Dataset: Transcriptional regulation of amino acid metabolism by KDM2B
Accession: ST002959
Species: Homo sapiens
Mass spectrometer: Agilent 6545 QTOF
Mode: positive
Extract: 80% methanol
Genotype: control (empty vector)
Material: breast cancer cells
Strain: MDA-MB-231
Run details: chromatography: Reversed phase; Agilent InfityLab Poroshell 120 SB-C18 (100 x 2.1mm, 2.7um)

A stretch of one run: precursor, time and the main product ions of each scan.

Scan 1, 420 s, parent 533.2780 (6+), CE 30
795.230 ... 51
732.427 ... 57
731.432 ... 75
618.340 ... 63
598.155 ... 50
527.258 ... 100
471.736 ... 70
420.278 ... 66
403.245 ... 71
400.145 ... 81
256.178 ... 77
224.703 ... 47

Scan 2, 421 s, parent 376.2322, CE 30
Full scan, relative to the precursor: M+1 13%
355.325 ... 67
215.055 ... 68
205.765 ... 66
177.997 ... 74
169.087 ... 100
166.199 ... 66
136.078 ... 75
72.892 ... 62

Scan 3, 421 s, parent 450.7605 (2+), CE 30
686.418 ... 6
573.342 ... 9
460.249 ... 19
346.211 ... 9
341.219 ... 7
299.174 ... 7
297.157 ... 9
275.170 ... 18
229.118 ... 8
228.135 ... 8
215.102 ... 26
200.139 ... 17
199.180 ... 11
187.108 ... 16
169.097 ... 9
147.077 ... 12
136.076 ... 7
130.050 ... 7
129.102 ... 45
86.097 ... 89
72.082 ... 100
70.047 ... 8

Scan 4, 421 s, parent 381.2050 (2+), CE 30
525.300 ... 9
460.278 ... 21
354.837 ... 22
341.255 ... 9
270.179 ... 12
243.134 ... 11
228.171 ... 18
203.065 ... 18
201.087 ... 23
175.072 ... 57
159.114 ... 13
157.061 ... 13
130.050 ... 27
129.103 ... 100
115.051 ... 10
102.055 ... 28
90.056 ... 61
88.040 ... 37
86.097 ... 32
84.081 ... 23
72.082 ... 36
70.040 ... 16

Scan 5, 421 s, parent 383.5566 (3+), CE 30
926.377 ... 4
922.485 ... 6
708.378 ... 17
707.358 ... 35
571.303 ... 9
570.312 ... 29
518.291 ... 6
461.743 ... 7
423.236 ... 6
354.685 ... 5
354.183 ... 26
280.650 ... 6
231.125 ... 16
216.136 ... 14
199.181 ... 8
173.129 ... 4
130.106 ... 5
129.102 ... 45
110.072 ... 21
87.101 ... 6
86.097 ... 100
84.082 ... 13

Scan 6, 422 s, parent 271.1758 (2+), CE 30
484.324 ... 8
388.276 ... 20
387.270 ... 78
359.149 ... 5
288.206 ... 18
274.187 ... 33
243.166 ... 11
242.667 ... 49
239.149 ... 12
209.117 ... 5
186.124 ... 15
177.120 ... 8
167.107 ... 7
155.082 ... 22
127.087 ... 64
120.832 ... 6
111.044 ... 6
95.086 ... 6
88.774 ... 5
70.464 ... 18
70.066 ... 100
69.071 ... 6

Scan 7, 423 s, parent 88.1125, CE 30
72.999 ... 11
70.066 ... 100
56.050 ... 5

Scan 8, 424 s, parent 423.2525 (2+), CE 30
699.392 ... 25
672.394 ... 10
671.403 ... 28
629.365 ... 15
628.348 ... 30
600.367 ... 29
515.271 ... 11
423.254 ... 34
419.226 ... 17
418.219 ... 100
300.686 ... 47
258.142 ... 19
244.644 ... 11
244.144 ... 45
218.150 ... 37
147.113 ... 54
130.086 ... 52
129.102 ... 57
120.081 ... 16
86.097 ... 17
84.081 ... 57
70.066 ... 95

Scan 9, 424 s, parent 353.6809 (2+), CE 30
520.277 ... 3
373.208 ... 3
345.168 ... 5
314.153 ... 3
289.132 ... 5
276.174 ... 7
246.116 ... 13
245.112 ... 100
226.154 ... 4
171.064 ... 14
170.061 ... 89
160.097 ... 4
159.092 ... 50
148.062 ... 4
144.082 ... 5
132.081 ... 29
130.065 ... 6
129.102 ... 30
120.081 ... 3
84.082 ... 8
70.066 ... 33

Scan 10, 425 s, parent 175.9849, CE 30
161.969 ... 5
161.009 ... 5
143.959 ... 3
132.967 ... 7
131.036 ... 5
130.033 ... 92
117.980 ... 17
116.972 ... 9
115.964 ... 13
114.957 ... 23
89.026 ... 3
88.022 ... 100
84.960 ... 5

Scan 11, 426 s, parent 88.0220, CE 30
72.999 ... 11
70.066 ... 100
69.071 ... 7

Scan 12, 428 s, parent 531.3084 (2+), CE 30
943.952 ... 9
839.515 ... 15
777.414 ... 10
750.074 ... 8
465.883 ... 8
289.314 ... 9
270.158 ... 8
267.180 ... 9
228.171 ... 8
223.108 ... 21
186.124 ... 26
177.102 ... 21
160.783 ... 7
146.250 ... 7
129.102 ... 76
123.873 ... 8
121.085 ... 13
120.081 ... 100
105.346 ... 8
97.692 ... 8
84.082 ... 23
78.497 ... 8

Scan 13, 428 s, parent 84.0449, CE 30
84.045 ... 100
71.952 ... 1
56.050 ... 21
55.055 ... 3

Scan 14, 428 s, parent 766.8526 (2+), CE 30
1302.595 ... 28
1301.567 ... 45
1274.592 ... 14
1273.580 ... 33
1173.529 ... 23
1117.501 ... 21
1116.480 ... 44
1001.483 ... 20
945.448 ... 29
944.456 ... 61
830.437 ... 15
829.416 ... 39
717.347 ... 33
716.347 ... 100
401.225 ... 16
288.086 ... 19
232.130 ... 35
229.095 ... 16
217.136 ... 26
186.087 ... 33
173.055 ... 27
133.062 ... 76

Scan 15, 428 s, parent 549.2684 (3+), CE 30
784.409 ... 45
783.410 ... 100
753.907 ... 25
750.308 ... 29
696.384 ... 61
647.352 ... 33
646.353 ... 25
626.351 ... 27
625.341 ... 51
596.811 ... 24
587.248 ... 28
554.311 ... 29
425.266 ... 32
352.653 ... 23
264.540 ... 22
192.915 ... 22
175.186 ... 26
162.249 ... 22
156.078 ... 37
136.076 ... 90
129.102 ... 56

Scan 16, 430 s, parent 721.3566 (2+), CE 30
1237.599 ... 20
1152.521 ... 34
1125.543 ... 17
1124.541 ... 25
761.384 ... 40
619.816 ... 28
619.319 ... 25
610.798 ... 25
576.768 ... 21
568.258 ... 30
563.279 ... 64
562.777 ... 100
555.265 ... 20
554.775 ... 51
554.264 ... 87
553.766 ... 17
545.747 ... 17
535.295 ... 27
519.277 ... 15
518.270 ... 53
177.086 ... 31
136.076 ... 56

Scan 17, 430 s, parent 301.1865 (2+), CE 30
452.267 ... 6
360.243 ... 12
359.239 ... 85
288.202 ... 24
271.176 ... 6
246.157 ... 43
228.147 ... 8
215.138 ... 13
211.119 ... 14
198.133 ... 7
197.128 ... 70
189.124 ... 19
185.128 ... 25
157.134 ... 29
132.102 ... 6
129.066 ... 26
118.087 ... 5
112.087 ... 7
102.055 ... 6
86.097 ... 100
84.045 ... 21
70.066 ... 6

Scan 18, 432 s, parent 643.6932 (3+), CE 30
1347.717 ... 22
1294.712 ... 30
1293.696 ... 40
1162.606 ... 26
1050.510 ... 32
1049.509 ... 51
842.940 ... 27
834.440 ... 18
779.412 ... 19
778.917 ... 20
594.330 ... 19
584.665 ... 20
562.305 ... 37
338.184 ... 19
302.160 ... 23
290.160 ... 19
245.186 ... 29
225.097 ... 100
216.132 ... 30
197.104 ... 20
186.124 ... 53
173.129 ... 25

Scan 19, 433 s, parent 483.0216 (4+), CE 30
1270.834 ... 34
1049.509 ... 69
581.806 ... 73
572.795 ... 44
568.310 ... 31
338.184 ... 28
309.691 ... 57
305.075 ... 25
290.160 ... 39
261.242 ... 27
225.100 ... 100
216.132 ... 41
190.486 ... 26
186.124 ... 71
182.010 ... 26
175.952 ... 25
173.129 ... 60
139.027 ... 24

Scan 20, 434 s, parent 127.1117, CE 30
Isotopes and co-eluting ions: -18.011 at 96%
113.019 ... 59
109.101 ... 86
107.927 ... 25
100.076 ... 48
85.052 ... 57
84.082 ... 30
83.086 ... 100
82.066 ... 79
81.071 ... 96
71.050 ... 57
55.055 ... 35

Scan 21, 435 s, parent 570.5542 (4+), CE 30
1791.725 ... 13
1467.065 ... 13
1392.293 ... 14
1082.583 ... 17
783.389 ... 33
718.254 ... 13
647.336 ... 28
646.334 ... 100
542.772 ... 33
542.305 ... 16
493.739 ... 20
493.240 ... 46
441.733 ... 18
407.854 ... 20
392.704 ... 18
392.200 ... 56
378.704 ... 33
378.202 ... 97
369.691 ... 17
203.085 ... 17
186.124 ... 17

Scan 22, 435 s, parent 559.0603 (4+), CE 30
931.506 ... 28
858.471 ... 30
796.465 ... 49
795.954 ... 49
795.461 ... 100
760.448 ... 49
759.931 ... 31
696.890 ... 35
696.715 ... 31
696.384 ... 73
695.896 ... 63
690.719 ... 31
659.711 ... 29
659.389 ... 36
658.027 ... 31
657.706 ... 30
622.356 ... 40
621.693 ... 87
621.355 ... 43
554.558 ... 30
259.092 ... 48
231.098 ... 53

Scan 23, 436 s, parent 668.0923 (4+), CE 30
804.758 ... 30
804.413 ... 82
804.087 ... 70
797.746 ... 27
767.397 ... 29
767.078 ... 79
766.728 ... 87
761.403 ... 47
761.065 ... 67
742.724 ... 37
742.379 ... 64
742.053 ... 29
740.388 ... 29
736.050 ... 24
708.049 ... 37
707.710 ... 39
669.707 ... 30
659.357 ... 26
645.699 ... 58
608.328 ... 39
261.145 ... 100
187.144 ... 47

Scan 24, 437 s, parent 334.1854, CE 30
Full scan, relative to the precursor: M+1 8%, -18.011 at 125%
215.129 ... 59
200.990 ... 43
188.071 ... 54
169.087 ... 48
139.076 ... 48
127.087 ... 50
115.076 ... 57
111.081 ... 39
109.066 ... 59
92.915 ... 42
88.076 ... 100

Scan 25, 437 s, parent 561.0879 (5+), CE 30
2116.843 ... 16
965.750 ... 15
965.579 ... 19
862.445 ... 29
771.384 ... 14
741.363 ... 23
740.866 ... 42
688.366 ... 48
678.320 ... 16
677.818 ... 31
677.316 ... 59
676.810 ... 100
633.306 ... 17
625.311 ... 14
590.310 ... 17
550.800 ... 18
544.286 ... 18
423.252 ... 15
333.670 ... 13
289.968 ... 15
226.118 ... 22
202.239 ... 12

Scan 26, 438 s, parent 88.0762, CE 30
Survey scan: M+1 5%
88.076 ... 100
72.999 ... 2
70.066 ... 26
69.071 ... 2
68.050 ... 1
56.050 ... 1

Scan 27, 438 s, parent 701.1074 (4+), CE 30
2672.244 ... 40
1033.065 ... 41
1032.530 ... 64
1032.027 ... 76
891.480 ... 52
890.799 ... 41
862.925 ... 70
862.445 ... 89
861.917 ... 62
787.083 ... 49
786.748 ... 43
741.363 ... 61
740.866 ... 88
734.726 ... 50
734.386 ... 61
734.047 ... 43
732.352 ... 42
688.366 ... 44
677.316 ... 62
676.814 ... 100
427.203 ... 47
195.086 ... 41

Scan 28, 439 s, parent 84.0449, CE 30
84.045 ... 100
71.952 ... 1
56.050 ... 19
55.055 ... 3

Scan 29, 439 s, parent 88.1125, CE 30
72.999 ... 9
72.045 ... 3
70.066 ... 100
69.071 ... 3
56.050 ... 4

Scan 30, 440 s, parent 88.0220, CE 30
72.999 ... 10
70.066 ... 100
69.071 ... 6
56.050 ... 4

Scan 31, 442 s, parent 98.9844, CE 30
98.985 ... 100
83.086 ... 1
81.071 ... 1
71.050 ... 2
70.066 ... 1
58.029 ... 1
56.051 ... 1
55.055 ... 1
53.039 ... 1

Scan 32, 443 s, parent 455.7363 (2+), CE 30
520.244 ... 13
503.207 ... 4
405.218 ... 7
392.232 ... 5
391.235 ... 19
294.182 ... 10
233.060 ... 8
231.148 ... 8
226.154 ... 32
223.108 ... 11
215.049 ... 4
166.087 ... 24
130.106 ... 6
129.102 ... 100
120.081 ... 20
119.652 ... 4
101.108 ... 6
97.846 ... 4
84.081 ... 73
76.022 ... 6
71.424 ... 8
70.066 ... 18

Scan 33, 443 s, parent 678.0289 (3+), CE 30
1396.640 ... 26
1049.509 ... 43
842.940 ... 29
834.462 ... 27
787.439 ... 38
779.412 ... 34
778.443 ... 34
774.421 ... 30
769.903 ... 40
721.901 ... 34
664.851 ... 22
619.377 ... 27
594.330 ... 58
593.986 ... 31
562.305 ... 36
556.632 ... 44
338.184 ... 34
290.160 ... 31
246.454 ... 29
225.100 ... 100
186.124 ... 51
179.092 ... 28

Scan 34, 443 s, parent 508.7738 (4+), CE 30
1049.509 ... 63
921.423 ... 51
834.394 ... 48
572.795 ... 61
410.026 ... 90
395.211 ... 48
359.808 ... 43
293.642 ... 36
286.520 ... 33
225.100 ... 100
216.800 ... 29
202.583 ... 31
186.124 ... 42
161.219 ... 30

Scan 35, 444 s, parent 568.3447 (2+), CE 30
889.539 ... 7
872.941 ... 6
835.538 ... 5
804.477 ... 14
691.391 ... 6
501.818 ... 6
445.287 ... 22
347.264 ... 5
230.330 ... 6
227.173 ... 5
219.135 ... 11
199.181 ... 18
172.109 ... 6
152.936 ... 6
139.667 ... 4
129.102 ... 9
86.097 ... 100
82.991 ... 4

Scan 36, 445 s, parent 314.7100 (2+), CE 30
516.332 ... 8
515.329 ... 33
403.253 ... 5
402.248 ... 38
289.160 ... 7
199.181 ... 7
117.074 ... 4
86.097 ... 100
85.102 ... 6
71.086 ... 6
69.875 ... 7
69.071 ... 6
57.071 ... 7

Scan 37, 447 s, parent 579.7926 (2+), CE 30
898.412 ... 21
870.476 ... 9
770.329 ... 10
757.434 ... 8
671.255 ... 20
660.000 ... 10
636.341 ... 12
537.486 ... 9
506.305 ... 9
464.294 ... 12
409.185 ... 9
261.162 ... 15
245.077 ... 26
237.135 ... 27
234.167 ... 8
233.164 ... 56
172.326 ... 9
138.860 ... 8
134.046 ... 13
129.102 ... 42
120.081 ... 100
86.097 ... 58

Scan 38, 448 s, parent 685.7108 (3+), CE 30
913.489 ... 15
912.990 ... 49
912.492 ... 100
911.998 ... 91
903.980 ... 9
903.491 ... 16
798.451 ... 15
797.959 ... 31
797.470 ... 29
790.403 ... 11
783.951 ... 10
783.452 ... 11
742.436 ... 10
733.425 ... 13
676.397 ... 12
608.328 ... 9
571.821 ... 11
571.354 ... 20
570.849 ... 13
455.188 ... 14
438.162 ... 12
201.123 ... 10

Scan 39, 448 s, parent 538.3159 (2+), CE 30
947.261 ... 7
839.515 ... 14
816.248 ... 9
494.343 ... 9
464.645 ... 7
339.670 ... 8
330.993 ... 7
285.190 ... 12
237.124 ... 12
186.124 ... 27
177.102 ... 14
137.084 ... 7
136.767 ... 7
129.102 ... 62
121.083 ... 8
120.081 ... 100
117.246 ... 6
111.830 ... 6
90.056 ... 10
86.097 ... 7
84.081 ... 16

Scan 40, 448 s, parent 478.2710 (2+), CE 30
808.470 ... 20
708.427 ... 18
707.427 ... 51
621.385 ... 9
620.387 ... 17
493.292 ... 11
492.298 ... 71
404.739 ... 12
354.216 ... 11
310.696 ... 9
249.121 ... 8
231.115 ... 13
221.130 ... 33
216.134 ... 19
176.107 ... 48
175.118 ... 13
149.023 ... 7
129.102 ... 60
121.085 ... 9
120.081 ... 100
84.081 ... 12
69.926 ... 18

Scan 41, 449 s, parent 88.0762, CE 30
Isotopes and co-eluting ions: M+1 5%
88.076 ... 100
72.999 ... 2
70.066 ... 24
69.071 ... 2
56.050 ... 1

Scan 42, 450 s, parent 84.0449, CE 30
84.045 ... 100
71.952 ... 1
56.966 ... 1
56.050 ... 20
55.055 ... 3

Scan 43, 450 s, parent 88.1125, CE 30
72.999 ... 9
70.066 ... 100
69.071 ... 4
56.050 ... 4

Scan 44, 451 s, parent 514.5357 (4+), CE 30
733.425 ... 19
685.906 ... 34
685.408 ... 65
684.897 ... 79
629.365 ... 24
628.871 ... 30
628.363 ... 28
571.821 ... 35
521.687 ... 14
471.231 ... 21
461.319 ... 12
437.242 ... 100
428.184 ... 18
412.653 ... 13
382.068 ... 14
303.972 ... 14
199.181 ... 22
184.073 ... 72
181.759 ... 12
166.459 ... 12

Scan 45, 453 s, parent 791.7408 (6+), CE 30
1444.729 ... 35
1170.607 ... 28
1042.508 ... 26
1003.507 ... 31
916.365 ... 43
907.463 ... 29
902.459 ... 26
901.793 ... 25
828.433 ... 29
827.938 ... 26
798.174 ... 25
789.386 ... 40
774.154 ... 28
773.910 ... 29
769.639 ... 26
769.401 ... 26
723.371 ... 57
722.875 ... 100
714.361 ... 38
643.303 ... 26
403.227 ... 29
355.160 ... 26

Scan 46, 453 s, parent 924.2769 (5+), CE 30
1465.800 ... 18
1318.681 ... 26
1317.679 ... 68
1316.679 ... 100
1171.593 ... 16
1170.619 ... 29
1101.918 ... 16
1101.577 ... 18
1062.823 ... 16
1062.560 ... 27
1062.297 ... 22
1042.515 ... 16
1031.871 ... 16
1004.503 ... 18
875.443 ... 15
826.670 ... 18
826.426 ... 24
774.156 ... 15
769.634 ... 17
769.404 ... 15
659.342 ... 19
658.840 ... 32

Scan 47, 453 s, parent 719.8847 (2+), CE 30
1227.610 ... 19
1226.631 ... 37
1152.633 ... 11
1151.643 ... 18
1124.666 ... 38
1123.665 ... 65
1112.549 ... 15
1106.624 ... 11
1012.498 ... 12
1011.533 ... 25
945.439 ... 10
939.484 ... 12
897.468 ... 9
799.415 ... 19
798.417 ... 61
327.205 ... 10
289.122 ... 11
288.118 ... 100
216.097 ... 20
214.118 ... 9
213.088 ... 37
185.164 ... 63

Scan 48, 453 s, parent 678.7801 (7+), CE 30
1042.505 ... 20
916.378 ... 33
901.811 ... 19
789.359 ... 23
787.318 ... 22
785.404 ... 25
723.868 ... 31
723.371 ... 73
722.874 ... 100
716.283 ... 37
714.863 ... 19
714.357 ... 34
685.358 ... 28
656.363 ... 36
649.838 ... 27
643.305 ... 22
615.924 ... 19
585.250 ... 67
543.277 ... 21
532.277 ... 20
442.236 ... 29
403.228 ... 28

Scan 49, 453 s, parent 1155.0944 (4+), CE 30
1527.826 ... 37
1526.809 ... 41
1466.270 ... 23
1465.777 ... 26
1465.307 ... 22
1417.107 ... 33
1416.753 ... 73
1416.399 ... 56
1416.096 ... 46
1415.742 ... 32
1410.402 ... 26
1360.725 ... 25
1351.717 ... 27
1318.685 ... 29
1317.677 ... 68
1316.679 ... 100
1170.611 ... 33
1101.924 ... 23
1031.519 ... 27
1026.203 ... 22
1025.515 ... 26
355.160 ... 21

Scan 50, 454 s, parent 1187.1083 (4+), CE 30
1655.890 ... 29
1654.874 ... 35
1466.793 ... 22
1466.263 ... 34
1465.787 ... 41
1459.787 ... 32
1459.417 ... 52
1459.100 ... 58
1458.783 ... 54
1446.754 ... 30
1445.714 ... 68
1444.724 ... 100
1369.706 ... 22
1360.713 ... 26
1360.189 ... 24
1170.612 ... 29
1101.917 ... 28
1101.573 ... 39
1031.522 ... 24
1025.854 ... 25
585.249 ... 23
403.228 ... 23

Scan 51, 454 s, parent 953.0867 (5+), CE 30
1446.761 ... 32
1445.717 ... 81
1444.721 ... 100
1369.714 ... 32
1171.597 ... 26
1170.616 ... 38
1107.561 ... 28
1107.245 ... 40
1106.900 ... 34
1037.203 ... 31
1036.530 ... 27
1003.512 ... 28
998.847 ... 25
950.504 ... 29
940.494 ... 25
830.428 ... 44
823.925 ... 28
823.678 ... 32
823.436 ... 32
789.365 ... 32
722.873 ... 40
403.230 ... 28

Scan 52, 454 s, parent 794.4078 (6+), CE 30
1444.725 ... 40
1170.618 ... 32
1042.514 ... 32
1003.513 ... 25
956.144 ... 28
932.369 ... 38
913.463 ... 29
885.452 ... 26
828.433 ... 42
827.948 ... 42
789.371 ... 50
778.154 ... 36
774.134 ... 27
773.644 ... 32
761.902 ... 34
723.374 ... 95
722.872 ... 100
714.363 ... 37
685.361 ... 28
660.338 ... 27
656.365 ... 37
403.229 ... 36

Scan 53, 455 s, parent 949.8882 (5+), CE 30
1466.266 ... 22
1465.785 ... 25
1446.754 ... 30
1445.713 ... 65
1444.723 ... 100
1369.702 ... 23
1298.647 ... 23
1170.612 ... 30
1101.917 ... 28
1101.574 ... 31
1094.571 ... 33
1094.331 ... 28
1042.502 ... 22
1031.522 ... 26
1003.510 ... 27
977.521 ... 26
826.424 ... 22
819.436 ... 23
789.386 ... 23
722.872 ... 26
403.228 ... 24
355.159 ... 25

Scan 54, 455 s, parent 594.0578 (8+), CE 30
1239.624 ... 22
916.376 ... 22
907.470 ... 26
894.492 ... 22
869.453 ... 37
785.410 ... 25
726.392 ... 27
723.375 ... 38
722.877 ... 25
716.305 ... 37
714.870 ... 27
714.363 ... 46
656.365 ... 46
643.309 ... 25
640.825 ... 22
628.377 ... 30
585.253 ... 100
543.276 ... 32
525.265 ... 28
403.229 ... 35
355.160 ... 21
344.130 ... 25

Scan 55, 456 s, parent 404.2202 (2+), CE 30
443.783 ... 10
391.203 ... 10
337.207 ... 16
336.204 ... 100
323.139 ... 11
319.198 ... 11
318.194 ... 88
243.134 ... 18
237.134 ... 61
217.130 ... 9
209.140 ... 39
197.131 ... 20
149.023 ... 9
132.102 ... 27
110.072 ... 23
101.072 ... 28
97.029 ... 15
86.097 ... 70
84.045 ... 42
74.098 ... 10
71.086 ... 12
70.066 ... 83

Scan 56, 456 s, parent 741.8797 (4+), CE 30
2466.531 ... 25
2166.950 ... 25
1544.566 ... 23
1077.030 ... 22
1032.058 ... 24
975.039 ... 38
919.515 ... 26
887.354 ... 37
886.352 ... 56
849.406 ... 48
773.298 ... 31
619.991 ... 25
569.262 ... 32
530.198 ... 40
244.129 ... 46
240.134 ... 28
226.118 ... 100
213.088 ... 49
210.785 ... 19
209.092 ... 24

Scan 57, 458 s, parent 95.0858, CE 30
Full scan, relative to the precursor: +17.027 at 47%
95.086 ... 100
93.071 ... 12
67.055 ... 77
55.055 ... 15
53.039 ... 11

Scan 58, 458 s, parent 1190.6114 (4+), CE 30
1669.919 ... 32
1668.880 ... 30
1466.259 ... 42
1465.800 ... 49
1464.455 ... 25
1464.083 ... 59
1463.446 ... 29
1460.746 ... 27
1459.736 ... 67
1458.732 ... 100
1369.707 ... 37
1360.714 ... 47
1352.182 ... 25
1351.713 ... 30
1298.649 ... 30
1170.616 ... 35
1101.917 ... 28
1101.576 ... 44
1101.228 ... 25
585.251 ... 30
417.246 ... 33
355.160 ... 32

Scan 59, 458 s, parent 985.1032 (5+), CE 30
1459.737 ... 90
1458.733 ... 100
1170.618 ... 66
1146.569 ... 52
1125.579 ... 58
1096.568 ... 47
1073.552 ... 48
1031.524 ... 39
977.527 ... 42
975.096 ... 61
974.519 ... 63
971.296 ... 77
969.089 ... 63
936.487 ... 41
933.477 ... 57
916.482 ... 41
818.441 ... 55
803.396 ... 41
800.918 ... 43
774.850 ... 40
729.877 ... 46
355.160 ... 62

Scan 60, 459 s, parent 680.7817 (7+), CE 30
1042.511 ... 21
916.354 ... 32
907.466 ... 25
803.390 ... 20
787.317 ... 35
785.405 ... 27
730.883 ... 31
730.381 ... 72
729.874 ... 100
721.364 ... 39
716.295 ... 36
685.854 ... 26
685.360 ... 39
656.361 ... 26
655.755 ... 24
649.839 ... 33
585.250 ... 79
544.209 ... 20
442.234 ... 35
417.249 ... 25
355.159 ... 26
344.130 ... 23

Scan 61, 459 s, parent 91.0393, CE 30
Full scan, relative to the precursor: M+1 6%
77.042 ... 10
73.046 ... 17
72.082 ... 100
59.031 ... 31

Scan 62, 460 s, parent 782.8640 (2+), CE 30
1242.602 ... 27
1241.611 ... 57
1171.530 ... 50
1170.542 ... 100
1142.556 ... 30
1042.477 ... 32
986.456 ... 36
985.454 ... 77
870.427 ... 21
814.413 ... 33
813.420 ... 83
698.392 ... 40
586.301 ... 28
585.294 ... 84
296.125 ... 38
279.099 ... 47
262.073 ... 36
237.086 ... 30
214.118 ... 23
186.088 ... 24
182.080 ... 25
136.077 ... 56

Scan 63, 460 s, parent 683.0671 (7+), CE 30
4239.211 ... 19
4201.764 ... 19
932.369 ... 19
803.309 ... 20
785.389 ... 20
762.141 ... 18
732.296 ... 19
730.869 ... 23
730.377 ... 73
729.878 ... 100
721.865 ... 27
721.368 ... 39
685.855 ... 28
685.361 ... 30
657.339 ... 18
656.349 ... 31
649.843 ... 21
640.825 ... 19
586.264 ... 18
585.255 ... 55
543.288 ... 18
417.247 ... 28
